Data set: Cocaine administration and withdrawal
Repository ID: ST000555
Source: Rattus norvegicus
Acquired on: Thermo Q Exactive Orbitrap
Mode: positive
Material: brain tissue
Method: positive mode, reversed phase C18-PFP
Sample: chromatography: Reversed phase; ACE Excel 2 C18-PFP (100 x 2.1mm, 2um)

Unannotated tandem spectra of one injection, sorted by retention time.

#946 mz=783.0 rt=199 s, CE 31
569.4 4
599.3 12
600.3 4
616.3 5
624.9 2
674.5 42
675.4 4
686.4 29
687.3 9
709.7 3
715.1 5
724.1 100
725.0 9

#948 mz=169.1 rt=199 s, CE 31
123.2 3
137.1 6
141.1 6
150.2 76
151.1 100

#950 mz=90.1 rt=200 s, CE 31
57.1 10
58.1 2
60.9 22
61.9 71
62.6 3
72.1 100
73.0 5
90.1 3

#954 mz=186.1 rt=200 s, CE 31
110.0 85
111.1 7
123.1 14
125.1 6
126.1 8
139.1 18
140.1 18
141.1 8
143.1 7
149.2 8
151.1 6
153.1 7
157.0 17
158.2 6
167.0 100
168.3 42
169.1 58
170.0 12

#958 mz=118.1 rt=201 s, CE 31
72.1 100

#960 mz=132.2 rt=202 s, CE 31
86.1 100

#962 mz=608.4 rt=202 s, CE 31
353.1 2
397.2 3
547.2 2
591.3 100

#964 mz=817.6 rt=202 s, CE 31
319.1 64
330.2 12
387.2 53
447.2 24
583.4 70
584.4 13
594.2 19
649.1 11
658.2 21
672.3 13
696.4 12
731.6 14
749.9 11
758.4 59
759.2 100
799.6 63
800.5 19
808.2 13

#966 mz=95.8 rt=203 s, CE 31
63.0 36
67.1 100
68.0 12
69.1 8
81.1 5
96.0 5

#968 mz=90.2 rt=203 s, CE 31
59.4 3
60.5 3
61.4 29
62.1 51
72.1 100
73.2 5
90.1 3

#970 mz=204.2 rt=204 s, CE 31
158.1 71
186.0 100

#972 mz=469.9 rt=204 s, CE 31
396.1 100
397.2 42
398.4 5
408.8 7
411.2 6
423.1 24
424.0 7
425.1 15
426.1 8
437.5 5
438.6 4
441.4 7
442.6 4
450.6 7
451.3 14
452.2 31
453.1 7
459.7 5

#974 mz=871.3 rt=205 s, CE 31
517.9 65
518.5 54
644.8 30
665.6 36
708.7 30
753.5 63
754.4 39
783.6 24
788.8 72
801.5 27
820.7 72
824.6 100
838.2 24
839.6 25
846.3 76
847.4 28
850.4 28
851.0 29

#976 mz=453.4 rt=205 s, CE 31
209.2 12
210.3 4
226.3 6
336.2 8
435.3 100
436.4 26

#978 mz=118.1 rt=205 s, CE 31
72.1 100

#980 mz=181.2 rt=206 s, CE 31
133.1 59
134.2 100
135.1 29
136.1 3
162.0 3

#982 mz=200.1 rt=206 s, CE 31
74.2 20
100.2 6
111.3 5
117.2 4
124.1 9
125.1 16
126.2 4
138.9 6
154.0 91
155.1 4
157.1 6
167.0 13
168.1 5
169.1 5
172.2 4
181.1 41
182.1 100
183.1 42

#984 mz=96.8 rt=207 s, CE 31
55.2 16
69.2 100
79.1 94

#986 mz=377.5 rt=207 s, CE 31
135.2 19
241.1 12
243.0 18
268.0 28
269.2 20
270.4 18
312.4 13
315.9 14
330.5 15
331.4 14
332.3 12
333.3 41
334.1 53
346.5 16
349.3 14
359.2 26
360.1 100
377.3 19

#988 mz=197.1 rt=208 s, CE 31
124.1 100
135.2 6
136.1 2
151.0 7
154.1 3
163.1 11
164.2 11
165.2 6
166.2 3
168.2 3
169.2 6
178.1 13
179.1 19
180.1 8

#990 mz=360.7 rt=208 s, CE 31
219.2 15
298.2 18
300.2 17
312.3 28
313.2 100
314.2 95
315.2 19
316.3 46
317.1 88
327.1 13
328.4 34
329.3 20
333.2 19
341.3 47
342.3 80
343.2 70
345.5 12
360.3 22

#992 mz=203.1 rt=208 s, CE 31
102.1 7
125.0 3
138.2 5
142.0 6
144.1 76
146.5 5
147.3 4
156.1 25
158.3 18
159.0 100
160.1 4
161.1 5
174.3 10
175.1 8
176.1 4
184.1 14
185.1 31
186.1 14

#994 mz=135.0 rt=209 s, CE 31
89.1 100
107.2 6
117.1 2
135.1 11

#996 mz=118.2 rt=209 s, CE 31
72.1 100

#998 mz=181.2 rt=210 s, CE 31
132.1 3
133.1 65
134.1 100
135.1 27
136.2 2
149.0 6
161.0 2
162.0 4
163.0 2

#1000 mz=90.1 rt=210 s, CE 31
57.3 4
58.2 4
59.2 3
61.3 28
62.1 68
72.2 100
73.2 3

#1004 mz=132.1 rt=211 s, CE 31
86.1 100

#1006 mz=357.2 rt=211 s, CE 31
340.2 100
348.6 86

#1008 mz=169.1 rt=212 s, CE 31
107.1 2
109.2 2
123.1 4
137.0 7
141.1 8
150.1 87
151.1 100

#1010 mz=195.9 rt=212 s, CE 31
151.1 3
163.3 13
163.9 100
177.1 6
178.1 5

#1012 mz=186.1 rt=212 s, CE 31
110.2 94
111.2 12
123.1 21
126.1 9
138.4 7
139.1 19
140.2 16
141.1 9
143.1 10
149.1 12
151.1 18
154.1 8
157.1 26
158.1 8
167.1 100
168.2 53
169.0 89
170.1 15

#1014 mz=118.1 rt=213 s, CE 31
72.1 100

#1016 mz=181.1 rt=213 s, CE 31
133.1 59
134.1 100
135.1 21
148.9 21
161.0 2
162.1 4
163.1 5

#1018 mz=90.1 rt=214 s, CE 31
57.1 6
58.2 5
61.8 69
72.1 100
73.2 7
90.1 3

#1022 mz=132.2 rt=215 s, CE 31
86.1 100

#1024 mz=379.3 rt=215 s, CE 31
244.3 3
245.2 5
360.4 2
361.3 3
362.2 59
370.6 100

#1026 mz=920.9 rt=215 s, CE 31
298.1 4
411.2 3
500.2 15
785.7 34
786.5 3
814.1 5
817.2 4
823.5 75
826.9 3
847.1 3
852.8 55
853.4 100
854.9 3
881.4 5
890.9 21
891.6 15
904.6 4
909.6 6

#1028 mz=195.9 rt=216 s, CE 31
163.9 100
177.1 3
178.1 4

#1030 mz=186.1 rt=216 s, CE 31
110.1 87
111.2 10
123.1 14
126.1 9
139.1 16
140.2 10
141.1 8
143.0 10
149.2 7
151.1 9
153.1 11
154.0 8
157.1 23
158.1 7
167.1 100
168.2 34
169.0 66
170.1 12

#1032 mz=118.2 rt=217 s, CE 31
72.1 100

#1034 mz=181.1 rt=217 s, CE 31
132.3 5
133.2 64
134.1 100
135.1 20
149.0 22
160.9 3
162.1 5
163.1 8

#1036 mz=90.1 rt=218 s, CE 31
57.2 4
58.2 3
60.4 8
61.9 94
72.0 100
73.0 3
90.1 3

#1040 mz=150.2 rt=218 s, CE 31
103.1 3
104.2 4
107.1 71
108.2 4
121.1 20
122.2 22
123.1 74
130.0 10
131.1 72
132.1 100
133.2 34
150.2 15

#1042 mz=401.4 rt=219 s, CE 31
295.7 3
339.6 2
384.3 74
392.7 100

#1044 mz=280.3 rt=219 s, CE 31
207.2 6
219.3 5
234.3 100
235.3 14
236.2 6

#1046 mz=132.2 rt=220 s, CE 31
86.2 100

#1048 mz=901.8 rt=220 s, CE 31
625.9 24
674.2 14
723.6 38
752.2 100
775.6 31
776.4 16
779.2 19
785.0 88
785.6 29
786.6 19
795.7 28
813.5 19
814.8 36
843.7 35
851.3 21
859.9 21
860.6 21
872.5 100

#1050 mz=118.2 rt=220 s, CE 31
72.2 100

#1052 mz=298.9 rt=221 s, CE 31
149.2 6
150.1 100
212.0 4
280.1 2

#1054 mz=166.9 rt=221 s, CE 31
105.1 2
107.2 5
109.1 4
111.1 2
120.1 100
121.1 18
123.1 9
125.2 5
134.9 58
136.2 2
138.1 15
139.2 13
148.0 7
149.1 69
150.1 25
152.8 2

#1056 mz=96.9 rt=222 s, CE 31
55.1 22
69.2 88
79.1 100

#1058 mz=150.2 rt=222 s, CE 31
122.2 8
123.2 8
130.0 19
131.1 94
132.2 100
133.2 19
148.2 3
150.1 29

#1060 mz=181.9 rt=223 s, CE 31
133.1 46
134.1 100
135.1 40
136.1 4
149.0 7
150.0 4
162.0 3
163.1 4
164.1 3

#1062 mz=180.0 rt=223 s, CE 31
59.1 2
119.1 7
121.1 11
132.2 11
133.1 41
134.1 34
135.2 6
147.1 3
151.1 6
152.1 4
161.1 57
162.3 19
163.1 100

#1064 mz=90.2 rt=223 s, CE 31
58.2 4
61.4 44
62.1 60
72.1 100
73.2 3
90.2 2

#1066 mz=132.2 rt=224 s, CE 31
86.1 100

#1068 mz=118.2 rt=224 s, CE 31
72.1 100

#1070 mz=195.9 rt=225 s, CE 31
149.0 2
150.1 3
151.1 2
164.0 100
167.2 5
177.1 5
178.1 6
179.1 3

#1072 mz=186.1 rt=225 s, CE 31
110.1 86
111.1 8
123.2 12
126.1 8
139.2 18
140.1 14
141.1 6
143.0 6
149.1 9
151.2 9
153.1 8
154.1 7
157.0 23
158.1 8
167.1 100
168.1 37
169.0 77
170.0 15

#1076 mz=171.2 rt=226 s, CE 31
72.1 12
89.1 100
153.1 2

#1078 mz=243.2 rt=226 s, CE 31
172.1 100
173.2 11
198.1 77
199.3 15
200.1 88
201.1 7
216.1 16
217.0 2
225.9 33
227.0 4
243.1 13

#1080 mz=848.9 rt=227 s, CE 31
562.1 20
579.2 35
633.2 56
642.1 60
643.0 15
672.3 15
689.3 33
690.2 55
698.7 100
699.6 17
707.2 64
708.3 21
748.0 14
767.4 73
783.5 14
827.4 18
836.9 37
837.6 22

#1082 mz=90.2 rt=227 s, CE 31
58.0 3
61.2 20
62.0 62
72.1 100
73.1 3
90.3 6

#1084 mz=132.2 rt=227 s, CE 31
86.1 100

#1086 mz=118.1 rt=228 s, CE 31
72.1 100

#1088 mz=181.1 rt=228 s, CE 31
132.3 5
133.2 63
134.2 100
135.1 23
149.0 35
161.0 3
162.1 5
163.1 9

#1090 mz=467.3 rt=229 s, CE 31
177.2 2
221.0 3
229.6 6
243.1 3
251.6 8
265.1 2
273.5 10
295.5 7
317.4 5
339.4 2
406.3 2
414.7 5
436.9 6
450.2 100
458.7 30

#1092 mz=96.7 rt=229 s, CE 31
55.2 27
67.1 5
68.3 11
69.1 69
79.1 100

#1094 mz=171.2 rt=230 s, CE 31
72.1 11
89.1 100
125.1 5
135.1 2
152.1 9
153.1 8

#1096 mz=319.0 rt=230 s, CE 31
167.2 10
271.1 2
272.2 30
273.2 6
277.2 2
286.0 2
290.2 3
300.2 100
301.2 10

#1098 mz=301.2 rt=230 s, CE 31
133.2 47
134.1 100
271.2 9

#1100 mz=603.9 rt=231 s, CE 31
301.0 35
302.2 100
303.1 63
304.1 11
332.5 5
334.3 4
435.4 10
452.8 6
454.5 5
455.4 5
456.2 7
468.1 7
569.3 5
574.3 5
584.2 16
585.3 7
586.3 10
588.8 9

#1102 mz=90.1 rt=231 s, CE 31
57.4 3
58.3 3
61.5 70
62.2 46
72.0 100
90.2 4

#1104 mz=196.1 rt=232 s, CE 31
149.3 5
150.1 100
163.3 3
164.0 11
